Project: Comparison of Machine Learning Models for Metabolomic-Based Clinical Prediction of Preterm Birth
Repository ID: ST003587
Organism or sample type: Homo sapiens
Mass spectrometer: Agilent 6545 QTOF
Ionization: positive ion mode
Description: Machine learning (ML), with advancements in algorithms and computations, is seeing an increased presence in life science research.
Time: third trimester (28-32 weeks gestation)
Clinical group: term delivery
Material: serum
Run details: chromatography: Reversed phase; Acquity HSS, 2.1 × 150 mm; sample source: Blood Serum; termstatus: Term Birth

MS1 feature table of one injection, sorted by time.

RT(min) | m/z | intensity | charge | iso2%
11.66 | 425.214 | 4.6e2 | - | -
11.69 | 311.218 | 4.6e2 | - | -
11.70 | 376.318 | 5.1e2 | - | -
11.72 | 507.270 | 5.9e2 | - | -
11.72 | 493.275 | 5.8e2 | - | -
11.75 | 297.240 | 3.1e3 | 1 | -
11.76 | 385.292 | 4.9e2 | - | -
11.77 | 341.265 | 1.3e3 | - | -
11.78 | 111.117 | 7.3e2 | - | -
11.78 | 332.279 | 7.1e2 | - | -
11.79 | 199.170 | 6.7e2 | - | -
11.79 | 489.321 | 4.7e2 | - | -
11.80 | 493.851 | 5.4e2 | - | -
11.84 | 305.245 | 5.0e2 | - | -
11.86 | 496.329 | 7.5e2 | - | -
11.88 | 686.200 | 5.6e2 | - | -
11.90 | 566.621 | 5.0e2 | - | -
11.93 | 335.151 | 9.3e2 | - | -
11.94 | 473.286 | 6.5e2 | - | -
11.94 | 466.533 | 1.2e3 | 1 | -
11.96 | 124.087 | 1.1e3 | - | -
11.99 | 311.255 | 1.7e3 | - | -
11.99 | 564.606 | 9.9e2 | 1 | -
11.99 | 355.281 | 1.1e3 | - | -
12.01 | 540.534 | 3.3e3 | 1 | -
12.01 | 305.246 | 6.8e2 | - | -
12.01 | 350.304 | 6.0e2 | - | -
12.03 | 327.228 | 1.6e3 | 1 | -
12.03 | 489.354 | 1.3e3 | 1 | -
12.03 | 531.364 | 5.7e2 | - | -
12.03 | 463.338 | 4.6e2 | - | -
12.03 | 459.268 | 3.2e3 | 1 | -
12.03 | 460.362 | 2.2e3 | 1 | -
12.03 | 432.331 | 1.0e3 | 1 | -
12.03 | 509.380 | 5.7e2 | - | -
12.03 | 491.369 | 4.5e2 | - | -
12.04 | 226.951 | 1.1e3 | - | -
12.04 | 533.380 | 7.2e2 | - | -
12.04 | 140.068 | 6.8e2 | - | -
12.04 | 415.305 | 6.5e2 | - | -
12.04 | 527.255 | 5.4e2 | - | -
12.04 | 487.338 | 5.2e2 | - | -
12.04 | 90.976 | 7.1e2 | - | -
12.04 | 326.161 | 4.8e2 | - | -
12.05 | 537.339 | 6.0e2 | - | -
12.05 | 313.214 | 5.8e2 | - | -
12.06 | 485.111 | 1.1e3 | 1 | 27
12.06 | 507.292 | 9.3e2 | 1 | -
12.08 | 530.366 | 5.6e2 | - | -
12.08 | 531.381 | 4.6e2 | - | -
12.11 | 105.953 | 6.5e2 | - | -
12.15 | 103.955 | 1.4e3 | - | -
12.15 | 134.118 | 1.1e3 | - | -
12.17 | 146.980 | 2.4e3 | - | -
12.17 | 100.112 | 1.2e3 | - | -
12.20 | 385.166 | 2.6e3 | 1 | 40
12.20 | 329.246 | 7.2e2 | - | -
12.20 | 356.351 | 4.9e2 | - | -
12.21 | 441.203 | 8.5e2 | - | -
12.22 | 373.210 | 7.0e2 | - | -
12.22 | 333.276 | 6.6e2 | - | -
12.24 | 314.268 | 3.0e3 | 1 | -
12.24 | 379.137 | 4.8e2 | - | -
12.25 | 311.150 | 1.4e3 | - | -
12.25 | 111.020 | 5.1e2 | - | -
12.25 | 313.146 | 5.2e2 | - | -
12.30 | 525.349 | 5.7e2 | 2 | -
12.31 | 520.580 | 8.2e2 | 1 | -
12.32 | 141.983 | 5.0e2 | - | -
12.32 | 91.008 | 4.8e2 | - | -
12.35 | 809.500 | 5.6e2 | - | -
12.35 | 365.159 | 5.9e2 | - | -
12.36 | 349.210 | 6.4e2 | - | -
12.36 | 130.159 | 5.0e2 | - | -
12.36 | 305.247 | 1.2e3 | - | -
12.36 | 274.273 | 7.6e2 | - | -
12.37 | 429.153 | 8.8e2 | - | -
12.37 | 508.580 | 7.6e2 | - | -
12.37 | 84.945 | 4.5e2 | - | -
12.38 | 100.956 | 1.2e3 | - | -
12.39 | 115.964 | 8.3e2 | - | -
12.40 | 381.203 | 8.5e2 | - | -
12.40 | 128.963 | 4.9e2 | - | -
12.41 | 145.955 | 1.4e3 | - | -
12.41 | 140.995 | 1.3e3 | - | -
12.41 | 114.956 | 7.8e2 | - | -
12.41 | 185.989 | 4.5e2 | - | -
12.42 | 142.991 | 5.0e2 | - | -
12.43 | 243.884 | 1.1e3 | - | -
12.43 | 284.910 | 8.3e2 | - | -
12.44 | 186.981 | 2.9e3 | 1 | 14
12.44 | 99.969 | 1.8e3 | - | -
12.44 | 126.967 | 8.4e2 | - | -
12.44 | 245.880 | 5.2e2 | - | -
12.45 | 139.987 | 1.3e3 | - | -
12.45 | 85.941 | 7.8e2 | - | -
12.45 | 101.964 | 5.9e2 | - | -
12.45 | 682.362 | 2.8e3 | 1 | -
12.45 | 568.565 | 7.6e2 | 1 | -
12.45 | 438.320 | 4.7e2 | - | -
12.46 | 376.318 | 5.5e2 | - | -
12.46 | 659.286 | 2.8e3 | 1 | -
12.46 | 407.150 | 5.4e2 | - | -
12.47 | 405.154 | 1.5e3 | - | -
12.47 | 727.273 | 7.4e2 | 1 | -
12.47 | 451.302 | 5.4e2 | - | -
12.47 | 507.364 | 4.8e2 | - | -
12.48 | 463.338 | 1.3e3 | 1 | -
12.48 | 559.395 | 1.0e3 | - | -
12.48 | 90.976 | 8.8e2 | - | -
12.48 | 485.321 | 8.2e2 | - | -
12.48 | 341.159 | 7.7e2 | - | -
12.48 | 437.192 | 7.7e2 | - | -
12.48 | 303.153 | 4.9e2 | - | -
12.48 | 535.396 | 3.2e3 | 1 | -
12.48 | 489.353 | 1.4e3 | 1 | -
12.48 | 557.378 | 1.0e3 | 1 | -
12.48 | 561.411 | 9.5e2 | 1 | -
12.48 | 513.353 | 8.4e2 | - | -
12.48 | 511.336 | 5.5e2 | - | -
12.48 | 353.266 | 5.2e2 | - | -
12.48 | 281.247 | 4.9e2 | - | -
12.48 | 707.375 | 4.6e2 | - | -
12.49 | 340.165 | 1.2e3 | - | -
12.49 | 140.068 | 1.1e3 | - | -
12.49 | 491.369 | 5.5e2 | - | -
12.50 | 266.172 | 6.7e2 | - | -
12.50 | 224.164 | 5.3e2 | - | -
12.50 | 509.380 | 1.8e3 | 1 | -
12.50 | 487.338 | 8.7e2 | 1 | -
12.50 | 531.362 | 6.1e2 | - | -
12.54 | 381.203 | 6.5e2 | - | -
12.54 | 453.347 | 6.5e2 | - | -
12.56 | 477.354 | 5.7e2 | - | -
12.57 | 186.981 | 2.7e3 | - | -
12.57 | 142.991 | 5.0e2 | - | -
12.57 | 140.995 | 1.3e3 | - | -
12.58 | 99.969 | 1.8e3 | - | -
12.58 | 145.955 | 1.5e3 | - | -
12.58 | 100.956 | 1.4e3 | - | -
12.58 | 101.964 | 6.0e2 | - | -
12.58 | 98.961 | 3.1e3 | - | -
12.58 | 141.983 | 4.9e2 | - | -
12.59 | 143.959 | 3.2e3 | - | -
12.59 | 245.880 | 5.5e2 | - | -
12.59 | 376.318 | 4.5e2 | - | -
12.60 | 548.611 | 6.9e2 | 1 | -
12.62 | 243.884 | 1.1e3 | - | -
12.62 | 350.212 | 6.6e2 | - | -
12.64 | 611.183 | 1.4e3 | 1 | -
12.65 | 139.987 | 1.3e3 | - | -
12.66 | 123.092 | 1.6e3 | - | -
12.66 | 284.910 | 9.0e2 | - | -
12.67 | 536.611 | 7.6e2 | 1 | -
12.67 | 639.215 | 5.6e2 | - | -
12.68 | 610.183 | 2.7e3 | - | -
12.73 | 363.182 | 1.9e3 | 1 | 41
12.77 | 535.323 | 6.3e2 | - | -
12.77 | 558.398 | 5.0e2 | - | -
12.79 | 638.214 | 8.3e2 | - | -
12.80 | 715.231 | 4.6e2 | - | -
12.82 | 687.200 | 6.1e2 | - | -
12.83 | 712.233 | 2.1e3 | 1 | 43
12.88 | 469.387 | 1.8e3 | 1 | -
12.89 | 514.445 | 8.1e2 | - | -
12.89 | 521.419 | 7.6e2 | - | -
12.89 | 414.326 | 5.0e2 | - | -
12.93 | 431.383 | 7.0e2 | - | -
12.93 | 582.206 | 6.2e2 | 1 | -
12.94 | 584.487 | 6.5e2 | - | -
12.95 | 250.178 | 5.4e2 | - | -
12.95 | 559.130 | 5.4e2 | - | -
12.95 | 408.307 | 2.0e3 | 1 | -
12.95 | 492.373 | 9.4e2 | - | -
12.95 | 396.222 | 8.1e2 | - | -
12.95 | 266.173 | 5.9e2 | - | -
12.96 | 583.393 | 2.2e3 | 1 | -
12.96 | 513.352 | 1.4e3 | 1 | -
12.96 | 537.411 | 9.8e2 | 1 | -
12.96 | 541.385 | 6.4e2 | - | -
12.96 | 559.394 | 6.1e2 | - | -
12.96 | 605.375 | 5.3e2 | - | -
12.96 | 511.336 | 5.0e2 | - | -
12.97 | 226.951 | 2.3e3 | - | -
12.97 | 489.354 | 1.1e3 | 1 | -
12.97 | 90.976 | 1.1e3 | - | -
12.97 | 493.324 | 5.9e2 | - | -
12.98 | 607.390 | 2.5e3 | 1 | -
12.98 | 586.503 | 1.5e3 | 1 | -
12.98 | 437.192 | 7.3e2 | - | -
12.98 | 558.472 | 4.8e2 | - | -
12.98 | 515.369 | 1.2e3 | 1 | -
12.98 | 140.068 | 9.1e2 | - | -
12.99 | 158.964 | 1.5e3 | - | -
13.00 | 397.215 | 1.3e3 | - | -
13.00 | 354.193 | 4.8e2 | - | -
13.05 | 114.956 | 5.0e2 | - | -
13.05 | 100.956 | 7.3e2 | - | -
13.05 | 243.884 | 6.5e2 | - | -
13.05 | 115.964 | 4.6e2 | - | -
13.06 | 99.969 | 1.1e3 | - | -
13.06 | 145.954 | 9.0e2 | - | -
13.06 | 126.967 | 5.2e2 | - | -
13.06 | 143.959 | 2.3e3 | - | -
13.06 | 139.988 | 8.0e2 | - | -
13.07 | 98.961 | 2.0e3 | - | -
13.07 | 140.995 | 1.0e3 | - | -
13.07 | 90.507 | 9.4e2 | - | -
13.07 | 284.910 | 5.5e2 | - | -
13.07 | 91.504 | 4.5e2 | - | -
13.09 | 514.445 | 7.1e2 | - | -
13.10 | 406.328 | 1.8e3 | 1 | -
13.10 | 107.966 | 5.6e2 | - | -
13.10 | 243.941 | 5.4e2 | - | -
13.11 | 339.182 | 1.5e3 | - | -
13.11 | 489.353 | 5.5e2 | - | -
13.11 | 266.172 | 5.3e2 | - | -
13.11 | 513.351 | 1.7e3 | 1 | -
13.11 | 535.395 | 1.5e3 | 1 | -
13.11 | 617.473 | 1.0e3 | 1 | -
13.11 | 383.206 | 4.9e2 | - | -
13.12 | 589.442 | 1.3e3 | - | -
13.12 | 615.458 | 1.1e3 | 1 | -
13.12 | 557.378 | 7.1e2 | - | -
13.12 | 517.385 | 4.8e2 | - | -
13.12 | 607.390 | 1.4e3 | 1 | -
13.12 | 140.068 | 7.3e2 | - | -
13.12 | 463.375 | 7.1e2 | - | -
13.12 | 90.976 | 7.0e2 | - | -
13.12 | 216.923 | 6.5e2 | - | -
13.12 | 611.424 | 5.0e2 | - | -
13.13 | 341.177 | 5.9e2 | - | -
13.14 | 586.503 | 9.7e2 | 1 | -
13.14 | 558.471 | 5.6e2 | - | -
13.14 | 407.169 | 9.0e2 | - | -
13.25 | 712.232 | 1.7e3 | - | -
13.27 | 713.233 | 9.8e2 | - | -
13.51 | 146.980 | 2.2e3 | - | -
13.72 | 294.938 | 5.0e2 | - | -
13.79 | 365.135 | 9.8e2 | - | -
13.86 | 430.913 | 4.5e2 | - | -
13.87 | 111.020 | 4.7e2 | - | -
13.99 | 633.149 | 5.1e2 | 1 | -
14.07 | 617.474 | 2.7e3 | 1 | -
14.07 | 640.550 | 6.8e2 | - | -
14.07 | 639.456 | 4.6e2 | - | -
14.07 | 519.401 | 1.9e3 | 1 | -
14.07 | 542.477 | 9.2e2 | 1 | -
14.07 | 382.224 | 6.3e2 | - | -
14.07 | 341.197 | 4.9e2 | - | -
14.10 | 494.565 | 5.6e2 | - | -
14.11 | 460.268 | 6.5e2 | - | -
14.11 | 708.510 | 4.6e2 | - | -
14.13 | 75.945 | 4.5e2 | - | -
14.16 | 523.599 | 5.3e2 | - | -
14.25 | 180.138 | 4.6e2 | - | -
14.27 | 91.008 | 4.6e2 | - | -
14.28 | 124.087 | 9.7e2 | - | -
14.39 | 413.266 | 2.1e3 | 1 | -
14.39 | 436.341 | 7.6e2 | - | -
14.40 | 103.955 | 1.4e3 | - | -
14.44 | 105.953 | 6.1e2 | - | -
14.47 | 393.296 | 1.2e3 | 1 | -
14.55 | 585.269 | 1.7e3 | 1 | -
14.68 | 113.947 | 7.6e2 | - | -
14.69 | 188.979 | 1.0e3 | - | -
14.70 | 187.983 | 7.9e2 | - | -
14.72 | 101.964 | 2.1e3 | - | -
14.72 | 185.989 | 1.3e3 | - | -
14.72 | 128.963 | 1.1e3 | - | -
14.72 | 118.086 | 4.8e2 | - | -
14.72 | 126.967 | 2.7e3 | - | -
14.72 | 85.941 | 2.5e3 | - | -
14.72 | 111.020 | 9.2e2 | - | -
14.72 | 244.885 | 9.0e2 | - | -
14.73 | 245.880 | 2.4e3 | - | -
14.73 | 92.503 | 9.4e2 | - | -
14.73 | 92.006 | 7.0e2 | - | -
14.73 | 86.941 | 4.9e2 | - | -
14.73 | 133.930 | 1.3e3 | - | -
14.73 | 75.945 | 6.4e2 | - | -
14.73 | 176.953 | 5.7e2 | - | -
14.73 | 74.938 | 4.7e2 | - | -
14.74 | 286.906 | 1.8e3 | - | -
14.74 | 57.934 | 5.3e2 | - | -
14.74 | 125.972 | 6.8e2 | - | -
14.75 | 124.964 | 1.4e3 | - | -
14.75 | 285.911 | 7.6e2 | - | -
14.75 | 453.784 | 6.5e2 | - | -
14.75 | 116.951 | 1.2e3 | - | -
14.75 | 91.008 | 1.0e3 | - | -
14.75 | 160.949 | 9.3e2 | - | -
14.75 | 102.954 | 6.0e2 | - | -
14.76 | 70.991 | 2.7e3 | - | -
14.76 | 203.971 | 1.6e3 | - | -
14.76 | 84.945 | 1.4e3 | - | -
14.76 | 87.936 | 9.4e2 | - | -
14.76 | 494.810 | 8.1e2 | - | -
14.76 | 116.972 | 6.3e2 | - | -
14.76 | 114.956 | 2.9e3 | - | -
14.76 | 142.991 | 1.6e3 | - | -
14.76 | 117.959 | 1.1e3 | - | -
14.76 | 138.980 | 5.9e2 | - | -
14.77 | 115.964 | 2.9e3 | - | -
14.77 | 174.956 | 8.2e2 | - | -
14.77 | 147.952 | 6.0e2 | - | -
14.77 | 686.200 | 4.7e2 | - | -
14.78 | 135.926 | 8.0e2 | - | -
14.78 | 78.999 | 6.2e2 | - | -
14.78 | 141.983 | 1.5e3 | - | -
14.78 | 252.973 | 6.0e2 | - | -
14.80 | 100.076 | 4.5e2 | - | -
14.81 | 281.247 | 2.5e3 | 1 | -
14.82 | 263.237 | 4.8e2 | - | -
14.83 | 299.258 | 7.6e2 | - | -
14.90 | 597.508 | 5.6e2 | - | -
14.91 | 317.268 | 1.4e3 | - | -
14.91 | 614.534 | 1.2e3 | - | -
14.91 | 653.427 | 2.2e3 | 1 | 34
15.06 | 90.507 | 8.7e2 | - | -
15.06 | 365.135 | 5.6e2 | - | -
16.02 | 143.033 | 5.6e2 | - | -
